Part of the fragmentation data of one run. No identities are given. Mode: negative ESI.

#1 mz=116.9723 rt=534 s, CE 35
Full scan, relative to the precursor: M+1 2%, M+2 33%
(59.013,100),
(63.885,31),
(73.029,59),
(92.105,33)

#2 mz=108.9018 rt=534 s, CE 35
(54.854,81),
(56.120,90),
(58.241,87),
(60.743,100),
(63.514,78),
(65.346,77),
(77.640,80),
(104.972,89)

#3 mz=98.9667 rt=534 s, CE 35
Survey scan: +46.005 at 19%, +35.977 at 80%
(59.013,71),
(60.993,100)

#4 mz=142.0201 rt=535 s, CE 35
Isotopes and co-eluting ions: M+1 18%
(51.491,4),
(59.014,100),
(60.017,19),
(66.740,3),
(67.060,3),
(94.794,3),
(95.364,3),
(102.727,4),
(111.656,3),
(114.510,3)

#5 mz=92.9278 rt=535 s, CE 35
(50.239,45),
(55.845,40),
(56.818,42),
(59.013,70),
(63.573,42),
(65.014,100),
(80.716,41),
(81.844,42)

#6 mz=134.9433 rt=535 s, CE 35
(59.013,100),
(62.932,48),
(99.925,94),
(124.081,49)

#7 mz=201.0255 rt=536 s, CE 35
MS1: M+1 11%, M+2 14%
(59.014,100),
(92.884,17),
(106.908,18),
(144.123,16),
(158.189,17),
(159.805,18),
(177.951,19)

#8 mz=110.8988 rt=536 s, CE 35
(58.575,100),
(72.800,95),
(75.169,81),
(95.549,88),
(99.126,76)

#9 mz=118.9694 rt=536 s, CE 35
(59.014,100)

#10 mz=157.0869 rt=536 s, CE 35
(59.014,100)

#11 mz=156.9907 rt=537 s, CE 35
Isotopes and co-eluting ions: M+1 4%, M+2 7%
(59.014,100)

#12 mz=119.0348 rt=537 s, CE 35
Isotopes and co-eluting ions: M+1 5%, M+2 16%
(59.014,100)

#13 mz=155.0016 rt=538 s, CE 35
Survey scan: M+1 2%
(59.014,100),
(76.970,2)

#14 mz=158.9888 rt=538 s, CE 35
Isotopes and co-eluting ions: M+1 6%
(59.014,100),
(60.017,2),
(61.018,7)

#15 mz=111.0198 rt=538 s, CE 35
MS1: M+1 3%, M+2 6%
(55.829,81),
(77.459,69),
(81.218,61),
(98.682,66),
(107.727,76),
(111.020,100)

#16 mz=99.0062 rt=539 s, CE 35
(59.013,79),
(60.993,100),
(64.674,22),
(81.885,22)

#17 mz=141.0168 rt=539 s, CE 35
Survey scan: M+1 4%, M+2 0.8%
(59.014,100)

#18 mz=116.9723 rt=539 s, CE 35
(59.013,100),
(64.001,34),
(73.029,59),
(99.925,32),
(114.861,28)

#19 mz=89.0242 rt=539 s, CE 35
(58.182,57),
(60.457,52),
(74.063,48),
(87.155,53),
(89.024,100)

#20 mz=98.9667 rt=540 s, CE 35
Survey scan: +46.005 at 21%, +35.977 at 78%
(51.461,24),
(59.013,99),
(59.526,27),
(60.724,29),
(60.993,100),
(76.829,26),
(81.974,23)

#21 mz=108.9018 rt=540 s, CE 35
(51.427,92),
(69.581,100),
(92.382,99)

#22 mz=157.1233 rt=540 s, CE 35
(59.014,100)

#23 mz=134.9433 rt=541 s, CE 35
(59.013,100),
(64.935,62),
(94.862,58),
(127.047,62)

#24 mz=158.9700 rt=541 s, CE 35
(59.013,100),
(60.017,3),
(61.018,4)

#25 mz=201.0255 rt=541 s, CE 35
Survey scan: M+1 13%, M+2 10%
(59.013,100),
(68.854,13),
(71.725,12),
(76.504,13),
(86.646,12),
(95.290,12),
(103.893,16),
(123.150,12),
(128.684,12),
(160.463,13),
(163.389,14),
(173.555,27)

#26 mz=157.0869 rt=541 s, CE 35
(59.014,100)

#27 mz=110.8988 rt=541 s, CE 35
(50.220,82),
(58.538,90),
(77.417,82),
(85.125,85),
(90.328,91),
(98.967,100),
(105.283,85)

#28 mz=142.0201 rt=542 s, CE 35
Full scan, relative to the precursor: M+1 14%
(59.014,100),
(60.017,21),
(66.003,4),
(126.153,4)

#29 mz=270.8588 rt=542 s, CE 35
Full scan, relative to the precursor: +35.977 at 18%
(59.013,78),
(68.885,76),
(98.871,66),
(127.063,100),
(132.946,70)

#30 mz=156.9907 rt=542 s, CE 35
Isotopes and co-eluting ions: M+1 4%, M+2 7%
(59.014,100)

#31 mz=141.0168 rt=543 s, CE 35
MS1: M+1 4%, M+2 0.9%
(59.014,100)

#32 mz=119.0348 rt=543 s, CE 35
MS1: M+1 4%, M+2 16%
(59.014,100)

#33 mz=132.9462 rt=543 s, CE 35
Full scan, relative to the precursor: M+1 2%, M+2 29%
(52.659,17),
(59.014,100),
(59.224,17),
(71.013,45),
(89.113,18),
(102.284,18),
(131.299,14)

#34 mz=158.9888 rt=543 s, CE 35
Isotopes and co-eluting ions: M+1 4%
(59.013,100),
(60.993,3),
(61.018,5)

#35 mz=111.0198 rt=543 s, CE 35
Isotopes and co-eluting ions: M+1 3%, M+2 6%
(50.459,75),
(61.353,50),
(64.146,54),
(71.374,73),
(76.588,59),
(81.631,56),
(89.491,56),
(103.364,86),
(104.991,56),
(111.019,100)

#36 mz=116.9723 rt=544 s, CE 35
(55.946,47),
(59.013,100),
(73.029,47),
(74.996,39),
(99.925,47)

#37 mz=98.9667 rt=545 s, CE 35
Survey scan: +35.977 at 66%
(59.013,73),
(59.376,21),
(60.993,100),
(61.362,19),
(68.972,22),
(73.303,24),
(90.759,19)

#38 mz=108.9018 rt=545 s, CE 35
(50.079,79),
(51.290,76),
(52.360,82),
(63.566,85),
(96.586,100),
(99.101,82)

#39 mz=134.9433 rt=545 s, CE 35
(53.898,51),
(59.013,100),
(60.967,55),
(63.092,57),
(65.971,63),
(107.036,86)

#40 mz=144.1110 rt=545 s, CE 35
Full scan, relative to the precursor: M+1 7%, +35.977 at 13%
(54.525,41),
(58.816,36),
(61.988,100),
(90.857,38),
(99.429,36),
(114.686,35),
(144.111,55)

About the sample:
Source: Vibrio cholerae
MS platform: Thermo Fusion Orbitrap
Method: hilic neg
Material: bacterial cells
Strain: N16961 background
Sample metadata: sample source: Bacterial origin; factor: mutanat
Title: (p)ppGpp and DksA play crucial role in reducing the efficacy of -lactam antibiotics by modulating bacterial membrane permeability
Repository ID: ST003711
